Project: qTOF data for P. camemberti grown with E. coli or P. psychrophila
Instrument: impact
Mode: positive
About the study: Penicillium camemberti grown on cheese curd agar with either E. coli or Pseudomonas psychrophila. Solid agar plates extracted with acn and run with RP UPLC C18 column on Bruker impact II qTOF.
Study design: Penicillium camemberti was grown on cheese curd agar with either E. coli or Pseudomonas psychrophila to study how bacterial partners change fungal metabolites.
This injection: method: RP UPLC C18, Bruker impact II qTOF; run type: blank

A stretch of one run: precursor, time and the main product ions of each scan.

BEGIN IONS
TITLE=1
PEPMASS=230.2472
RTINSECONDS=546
81.071 11
95.083 15
96.096 14
97.101 26
110.104 14
111.079 20
133.101 18
135.113 11
169.098 12
175.147 16
193.158 41
194.158 23
211.168 49
212.172 29
213.056 12
228.194 92
228.272 11
230.246 100
END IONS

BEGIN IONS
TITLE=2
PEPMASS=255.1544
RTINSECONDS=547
69.070 39
71.084 45
86.096 34
97.099 44
109.100 41
111.115 70
111.128 28
118.054 37
123.116 36
139.110 42
195.139 39
201.941 36
219.190 29
219.208 68
237.221 34
238.185 32
253.103 27
255.157 100
END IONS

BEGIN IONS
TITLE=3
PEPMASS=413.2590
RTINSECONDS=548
119.089 67
123.116 62
199.080 55
288.924 65
328.823 98
350.899 58
351.027 65
354.234 64
356.925 67
363.851 56
369.299 55
372.894 56
374.722 75
377.194 58
388.882 56
393.147 71
405.145 64
411.159 100
END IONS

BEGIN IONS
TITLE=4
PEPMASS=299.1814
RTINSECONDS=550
167.179 4
168.922 6
237.998 4
239.155 4
239.236 6
239.915 4
257.247 9
259.012 4
261.910 4
263.197 4
275.256 6
276.066 4
281.220 4
283.185 4
284.188 5
297.205 4
297.268 4
299.181 100
END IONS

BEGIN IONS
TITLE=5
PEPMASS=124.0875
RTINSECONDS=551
66.050 5
69.032 5
69.936 8
72.935 5
79.054 5
81.937 5
82.064 5
83.059 8
83.079 4
84.959 67
93.084 8
99.948 13
106.028 5
107.058 7
113.964 8
116.970 5
122.058 11
124.086 100
END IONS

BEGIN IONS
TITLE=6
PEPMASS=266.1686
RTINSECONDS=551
71.087 66
83.084 93
97.064 100
126.028 59
147.121 63
157.083 61
206.945 100
222.023 100
223.015 73
225.027 84
225.086 70
227.241 57
228.037 57
245.001 64
247.168 61
249.186 61
251.146 75
251.164 63
END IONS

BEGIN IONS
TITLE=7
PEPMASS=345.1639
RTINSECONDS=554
80.947 11
159.074 11
163.075 11
177.001 9
193.122 20
240.228 12
286.922 11
301.215 12
302.936 9
306.145 9
307.918 13
308.875 10
317.228 9
340.979 9
343.122 12
343.176 40
343.207 54
345.166 100
END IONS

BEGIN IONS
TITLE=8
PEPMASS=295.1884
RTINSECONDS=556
83.020 10
85.098 6
101.058 6
125.130 6
157.097 6
173.129 7
188.918 7
221.116 17
229.932 6
230.944 6
257.247 11
275.254 10
277.177 26
278.175 6
279.231 9
293.169 15
293.208 13
295.188 100
END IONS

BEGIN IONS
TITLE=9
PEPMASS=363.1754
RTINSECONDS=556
154.034 7
192.945 5
226.948 6
226.962 5
250.085 5
260.163 4
267.263 4
279.191 5
280.059 4
292.034 6
301.203 4
301.962 6
319.151 4
339.121 4
339.215 7
361.240 6
361.304 10
363.176 100
END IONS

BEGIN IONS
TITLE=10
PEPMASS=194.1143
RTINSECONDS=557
95.085 8
107.971 8
109.099 6
119.083 5
131.001 6
134.961 5
135.050 5
142.976 5
148.077 6
151.939 6
154.968 10
174.978 5
176.074 12
177.038 5
177.955 6
178.169 5
192.151 7
194.116 100
END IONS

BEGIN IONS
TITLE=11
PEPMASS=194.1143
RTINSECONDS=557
67.933 17
77.037 49
78.945 7
79.052 12
80.056 11
91.051 8
92.899 10
93.068 9
94.065 11
95.046 12
99.002 8
101.950 9
106.046 9
107.049 100
107.072 10
108.065 9
132.056 9
140.022 10
END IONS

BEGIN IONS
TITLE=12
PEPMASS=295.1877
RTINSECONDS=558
97.097 13
107.968 14
139.148 13
161.128 15
193.119 13
222.118 10
239.126 16
249.168 13
255.057 15
255.266 18
257.247 29
261.126 10
277.176 34
279.230 19
293.134 22
293.171 42
293.205 26
295.188 100
END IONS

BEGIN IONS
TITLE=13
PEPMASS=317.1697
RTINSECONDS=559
185.113 8
214.928 8
223.168 8
231.091 10
249.034 8
255.234 8
255.865 11
265.144 9
274.876 9
278.171 9
281.170 8
298.271 34
298.296 8
299.275 13
301.218 8
315.174 24
315.205 11
317.170 100
END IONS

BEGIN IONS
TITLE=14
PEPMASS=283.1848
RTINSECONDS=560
69.070 25
83.091 27
101.057 21
107.964 33
129.054 28
139.111 28
149.096 22
150.098 25
213.200 21
220.928 25
239.972 21
247.236 45
265.209 22
265.250 56
273.697 24
281.090 25
281.207 24
283.186 100
END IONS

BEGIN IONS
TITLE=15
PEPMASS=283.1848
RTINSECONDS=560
65.038 21
66.033 26
67.997 21
71.956 27
77.040 22
81.067 40
91.054 100
107.045 38
111.079 29
116.942 21
121.065 26
121.094 21
123.089 19
129.070 41
129.954 19
134.068 26
142.989 22
149.015 25
END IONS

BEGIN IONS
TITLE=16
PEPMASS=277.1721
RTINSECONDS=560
84.958 35
107.974 60
149.022 80
153.137 39
190.041 48
207.113 48
217.079 40
217.869 36
219.055 41
230.136 100
231.029 40
237.082 45
239.044 40
257.238 68
275.117 37
275.158 68
275.203 39
275.222 39
END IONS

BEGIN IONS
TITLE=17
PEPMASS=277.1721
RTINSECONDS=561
67.053 19
77.040 45
82.026 20
82.978 23
93.070 20
95.005 21
107.087 22
117.068 25
119.971 22
121.026 30
128.062 19
134.025 27
143.037 22
145.064 39
149.020 27
173.049 28
198.934 24
201.046 100
END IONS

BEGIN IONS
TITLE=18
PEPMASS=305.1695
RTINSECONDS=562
90.975 4
135.098 3
204.885 3
218.972 3
223.878 2
231.162 4
247.163 6
257.174 4
264.924 3
265.131 3
265.867 4
276.905 4
280.211 3
282.836 3
286.973 3
303.191 3
303.228 4
305.170 100
END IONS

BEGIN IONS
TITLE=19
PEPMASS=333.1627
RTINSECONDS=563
83.023 18
137.056 17
142.122 20
239.236 20
250.907 27
254.992 17
260.153 16
274.154 21
278.247 20
286.139 18
295.191 17
295.893 16
313.150 18
313.202 21
331.100 34
331.206 88
331.234 25
333.164 100
END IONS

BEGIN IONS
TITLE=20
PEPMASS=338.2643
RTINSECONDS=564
82.023 2
164.918 2
192.946 2
276.873 2
277.135 3
279.010 2
279.213 2
282.906 2
289.958 3
295.232 2
296.214 2
319.222 2
320.204 2
321.205 2
336.119 2
336.220 2
336.250 17
338.264 100
END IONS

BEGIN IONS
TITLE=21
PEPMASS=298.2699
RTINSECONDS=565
81.068 21
85.065 22
113.058 21
140.148 23
162.048 30
209.183 36
214.915 36
238.114 31
239.163 50
257.150 21
257.245 100
261.188 24
275.255 21
279.230 36
280.229 20
280.261 22
281.244 75
298.273 73
END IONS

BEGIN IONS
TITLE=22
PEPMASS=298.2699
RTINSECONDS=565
67.053 100
69.082 19
84.958 24
91.054 34
93.071 30
101.949 37
105.069 18
107.085 25
112.949 15
114.957 16
114.968 19
115.049 19
134.070 16
141.022 16
147.092 17
203.095 18
239.111 16
272.116 17
END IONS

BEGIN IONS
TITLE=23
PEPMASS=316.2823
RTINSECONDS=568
140.105 7
155.104 6
165.124 9
197.152 8
240.028 7
245.229 7
263.236 10
263.272 7
275.102 6
280.262 58
281.225 10
281.249 12
298.272 100
299.208 7
299.271 13
301.107 7
314.238 10
316.282 26
END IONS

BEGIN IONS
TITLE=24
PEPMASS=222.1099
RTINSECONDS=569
95.085 5
102.945 4
115.054 4
149.020 5
149.032 5
161.066 4
164.920 3
177.052 4
178.055 6
178.121 8
178.153 4
179.017 4
179.988 5
180.132 4
193.030 4
201.972 6
205.106 4
222.112 100
END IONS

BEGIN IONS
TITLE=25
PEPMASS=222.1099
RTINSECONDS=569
65.038 24
77.037 43
77.052 14
79.052 31
90.045 100
97.065 17
101.949 60
105.042 18
106.046 15
107.050 28
108.052 15
117.066 16
118.043 24
122.033 36
122.956 14
129.036 15
150.024 14
151.024 16
END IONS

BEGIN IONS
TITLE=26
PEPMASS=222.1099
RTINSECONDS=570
59.929 17
66.045 31
77.037 100
78.048 15
89.038 29
90.051 22
91.052 43
93.035 19
94.066 17
94.944 17
97.060 41
101.947 37
107.047 17
117.072 21
119.961 23
121.064 22
123.894 34
135.013 18
END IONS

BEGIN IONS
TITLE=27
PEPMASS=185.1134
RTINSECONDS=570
71.085 22
84.959 31
97.969 19
101.950 63
114.969 16
119.958 21
125.983 18
142.965 18
142.985 17
143.959 42
143.979 18
143.994 20
145.927 16
149.130 19
160.985 22
163.940 22
168.148 16
185.113 100
END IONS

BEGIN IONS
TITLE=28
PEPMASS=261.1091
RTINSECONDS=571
82.027 7
200.059 7
200.975 6
201.937 7
203.103 11
204.037 7
209.151 11
220.031 8
220.048 8
221.874 7
227.125 7
231.002 13
237.104 7
242.169 7
243.157 11
245.173 8
259.130 7
261.109 100
END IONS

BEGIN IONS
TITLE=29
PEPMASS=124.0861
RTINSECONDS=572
71.937 2
72.058 2
72.937 11
81.938 5
83.059 3
83.088 5
84.043 5
84.960 33
98.060 7
99.947 10
100.943 3
102.967 6
107.060 4
113.963 6
115.941 5
116.970 4
124.086 100
END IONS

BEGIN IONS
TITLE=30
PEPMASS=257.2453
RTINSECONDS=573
80.948 24
109.100 20
111.078 14
117.086 17
127.076 14
129.090 14
135.114 20
137.129 16
195.067 16
197.117 21
205.205 15
216.023 14
221.189 23
238.224 15
239.202 21
240.194 24
241.179 14
257.245 100
END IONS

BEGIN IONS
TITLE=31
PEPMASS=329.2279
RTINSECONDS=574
56.966 23
69.068 46
80.950 36
84.959 59
98.983 100
101.946 23
107.084 47
135.079 28
143.000 30
143.042 24
160.869 26
163.094 23
164.918 23
164.998 34
182.027 23
213.126 22
225.813 42
251.103 31
END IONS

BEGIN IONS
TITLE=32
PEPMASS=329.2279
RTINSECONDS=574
67.039 18
80.974 28
81.075 15
84.958 29
92.055 18
93.042 15
97.984 23
98.983 100
101.948 18
107.083 16
129.055 18
168.108 13
184.004 17
220.872 14
237.879 19
269.111 13
310.843 12
313.170 17
END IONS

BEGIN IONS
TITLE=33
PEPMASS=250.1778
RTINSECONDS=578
99.077 2
121.075 2
129.052 3
129.108 2
141.026 2
167.107 2
171.095 2
191.926 2
194.100 2
209.043 2
209.952 2
220.132 2
226.917 3
234.928 3
245.103 2
248.156 2
248.178 3
250.176 100
END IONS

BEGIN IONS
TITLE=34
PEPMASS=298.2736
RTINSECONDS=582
83.084 33
97.100 15
111.115 33
166.168 16
189.125 14
230.068 17
239.161 60
239.244 21
257.247 39
263.231 24
279.233 25
280.223 16
280.245 20
281.243 36
283.153 15
283.271 15
296.256 42
298.271 100
END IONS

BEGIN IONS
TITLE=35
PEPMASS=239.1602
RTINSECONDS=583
71.084 24
85.101 8
97.101 30
105.034 8
123.082 6
133.084 6
158.954 7
176.969 8
179.944 7
181.120 13
197.082 10
220.174 6
221.216 13
223.168 9
224.173 6
237.108 6
237.142 13
239.160 100
END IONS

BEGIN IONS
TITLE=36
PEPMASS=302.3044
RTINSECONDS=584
107.967 2
119.082 1
133.100 1
142.951 1
157.081 1
177.088 2
222.858 2
235.129 1
242.052 1
244.892 2
245.081 1
245.936 1
255.127 1
261.054 2
283.241 1
285.188 2
300.115 2
302.303 100
END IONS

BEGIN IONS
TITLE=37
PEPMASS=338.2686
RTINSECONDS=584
71.084 6
80.946 5
87.042 5
192.944 6
193.004 6
240.987 7
246.985 5
267.189 6
275.235 6
277.233 8
290.149 5
295.188 8
296.197 8
313.201 10
319.227 5
331.219 7
336.252 24
338.265 100
END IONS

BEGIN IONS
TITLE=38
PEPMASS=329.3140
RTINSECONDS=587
104.044 4
163.987 4
171.062 4
243.093 5
244.089 4
252.994 5
253.051 5
269.154 5
270.909 4
272.897 5
273.145 4
283.964 5
288.079 4
306.865 6
327.150 5
327.250 6
327.303 5
329.315 100
END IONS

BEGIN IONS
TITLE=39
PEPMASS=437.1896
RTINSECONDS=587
107.967 16
158.100 12
197.149 9
227.898 9
269.072 9
277.183 15
339.099 13
347.195 10
358.197 9
377.876 10
394.933 9
399.944 9
414.177 9
419.097 10
435.142 9
435.229 21
435.268 15
437.190 100
END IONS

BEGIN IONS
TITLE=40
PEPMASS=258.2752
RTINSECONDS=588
85.099 10
97.100 8
98.100 7
108.091 6
110.101 6
112.119 9
121.101 8
145.135 5
191.163 6
193.881 6
203.084 6
203.177 13
221.186 10
222.195 10
239.197 20
241.149 6
256.226 35
258.277 100
END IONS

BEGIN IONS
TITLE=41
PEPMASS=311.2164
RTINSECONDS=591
61.055 26
67.052 69
69.070 27
72.044 18
85.063 23
91.053 100
97.099 19
99.042 25
101.949 30
107.968 16
121.097 25
123.078 20
143.858 23
168.926 20
180.121 16
195.089 27
197.853 17
199.078 18
END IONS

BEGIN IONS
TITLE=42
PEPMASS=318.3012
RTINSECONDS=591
107.966 6
112.035 7
174.060 12
183.075 6
214.147 7
252.847 7
256.873 7
259.148 9
259.171 6
260.175 7
268.904 7
277.223 8
280.266 8
281.236 13
299.253 7
312.118 6
316.198 7
318.298 100
END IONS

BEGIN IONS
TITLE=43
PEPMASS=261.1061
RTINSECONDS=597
107.966 9
119.082 7
131.069 11
165.123 9
178.987 11
189.121 12
192.933 11
201.078 9
203.107 14
218.882 8
219.017 11
222.073 8
223.170 7
235.947 9
237.901 8
243.882 8
259.092 10
261.108 100
END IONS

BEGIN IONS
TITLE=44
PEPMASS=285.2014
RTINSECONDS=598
80.947 11
99.078 6
149.093 6
198.859 10
223.182 6
247.207 7
247.239 9
251.037 6
259.135 5
261.116 6
263.037 8
265.253 14
265.908 6
268.141 5
279.110 6
283.164 5
283.259 12
285.202 100
END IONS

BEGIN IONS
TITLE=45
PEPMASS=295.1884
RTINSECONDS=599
139.111 6
221.119 23
223.122 5
233.910 6
237.168 6
239.127 7
239.160 6
239.219 5
239.256 5
255.266 5
256.288 5
257.243 7
272.091 5
277.179 9
280.258 6
293.171 12
293.206 12
295.188 100
END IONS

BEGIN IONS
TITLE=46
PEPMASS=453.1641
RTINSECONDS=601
233.077 5
236.168 4
237.080 4
332.948 4
338.889 5
363.840 4
393.211 6
395.843 5
406.176 4
412.750 5
413.756 6
415.445 4
416.214 4
430.136 4
432.790 4
450.165 5
450.352 4
453.166 100
END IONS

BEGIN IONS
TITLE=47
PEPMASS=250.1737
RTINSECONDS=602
69.068 3
80.947 4
82.024 4
107.966 5
135.081 4
163.027 3
164.918 3
166.143 3
167.031 2
190.006 3
191.926 3
198.046 2
202.145 4
205.100 2
208.980 3
220.935 3
231.113 2
250.177 100
END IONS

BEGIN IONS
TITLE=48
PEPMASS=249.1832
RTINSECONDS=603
83.046 7
87.018 5
116.114 7
117.092 5
124.085 6
127.072 5
163.001 5
167.177 5
187.945 6
191.105 11
203.058 5
209.027 6
219.140 7
230.138 7
231.951 6
247.046 6
247.142 6
249.181 100
END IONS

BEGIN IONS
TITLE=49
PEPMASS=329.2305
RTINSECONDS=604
107.963 7
109.103 5
180.106 5
261.111 6
268.269 9
270.918 6
271.914 7
290.016 5
291.191 7
291.350 6
292.226 7
310.290 8
312.291 5
313.234 7
327.189 10
327.219 13
327.258 9
329.226 100
END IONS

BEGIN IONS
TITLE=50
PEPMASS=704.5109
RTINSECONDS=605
145.045 2
318.049 3
437.189 4
500.025 2
563.505 7
563.610 2
564.506 4
574.151 3
581.723 3
624.792 2
641.329 3
662.789 2
667.033 3
668.192 2
672.867 2
686.991 2
702.949 2
704.517 100
END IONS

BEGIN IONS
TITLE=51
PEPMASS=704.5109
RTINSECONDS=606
67.053 39
69.069 40
71.085 62
79.053 27
80.947 23
81.069 100
83.085 61
90.977 23
95.085 57
107.967 37
123.115 29
135.116 62
178.113 22
239.237 31
282.275 36
313.278 27
437.190 32
563.500 36
END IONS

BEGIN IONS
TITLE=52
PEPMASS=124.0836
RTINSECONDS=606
72.936 18
78.032 4
79.053 4
81.936 4
83.068 7
84.043 5
84.937 6
84.959 31
85.036 5
97.024 3
97.930 5
98.939 5
99.947 4
102.967 4
106.028 9
113.962 10
116.970 12
124.085 100
END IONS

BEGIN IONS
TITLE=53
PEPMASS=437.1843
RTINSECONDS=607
119.049 6
221.133 5
283.032 4
294.941 5
325.160 6
375.924 5
376.915 6
378.881 5
398.081 7
398.251 5
399.821 6
401.144 6
414.967 5
421.929 5
435.180 10
435.230 10
435.305 6
437.191 100
END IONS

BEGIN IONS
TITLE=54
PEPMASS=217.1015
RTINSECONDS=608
69.069 18
82.025 13
111.117 13
133.968 12
140.080 13
142.083 16
149.973 13
152.948 14
175.109 12
175.951 19
176.024 15
177.974 12
178.995 12
194.006 14
195.129 12
197.113 14
215.123 21
217.102 100
END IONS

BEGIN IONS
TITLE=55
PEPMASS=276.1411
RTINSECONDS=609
73.027 10
81.068 9
107.966 17
149.025 12
194.111 12
194.858 9
218.031 13
219.095 10
219.863 10
220.137 9
230.136 13
232.138 13
232.996 9
234.193 10
254.053 10
255.128 10
274.273 15
276.144 100
END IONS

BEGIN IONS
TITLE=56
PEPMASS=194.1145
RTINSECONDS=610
58.959 11
61.044 12
66.033 11
68.944 24
74.929 28
77.038 17
79.057 19
91.051 15
92.898 19
99.925 13
104.054 11
106.069 13
107.047 100
118.953 11
121.038 13
135.044 25
165.070 15
175.053 14
END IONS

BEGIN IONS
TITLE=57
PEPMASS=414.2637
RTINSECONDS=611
166.082 19
213.107 24
218.915 17
243.939 18
247.894 19
250.895 17
284.870 21
292.157 20
307.852 21
312.962 21
329.873 30
352.885 23
355.878 17
357.206 18
362.215 20
371.191 17
389.211 18
414.268 100
END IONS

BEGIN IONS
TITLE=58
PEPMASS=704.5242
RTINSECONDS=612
337.246 3
392.317 2
401.921 2
413.269 2
548.943 3
563.493 12
563.541 4
564.501 5
564.549 3
566.484 3
590.822 4
600.965 3
617.031 3
664.035 3
668.616 3
671.407 3
685.783 3
704.519 100
END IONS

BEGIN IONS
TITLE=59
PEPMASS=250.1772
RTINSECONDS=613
105.033 2
165.925 3
174.051 2
186.004 3
190.944 2
192.944 3
193.146 2
202.146 4
206.154 2
207.138 2
208.944 2
212.019 2
227.023 2
235.132 2
248.088 2
248.107 4
248.151 4
250.178 100
END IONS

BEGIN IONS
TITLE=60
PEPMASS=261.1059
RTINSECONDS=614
72.037 56
83.023 52
125.093 55
158.970 41
179.002 100
195.962 45
197.996 70
199.949 73
203.104 61
209.153 53
219.050 52
219.121 83
221.039 50
236.953 76
259.071 49
259.120 67
259.173 49
259.254 42
END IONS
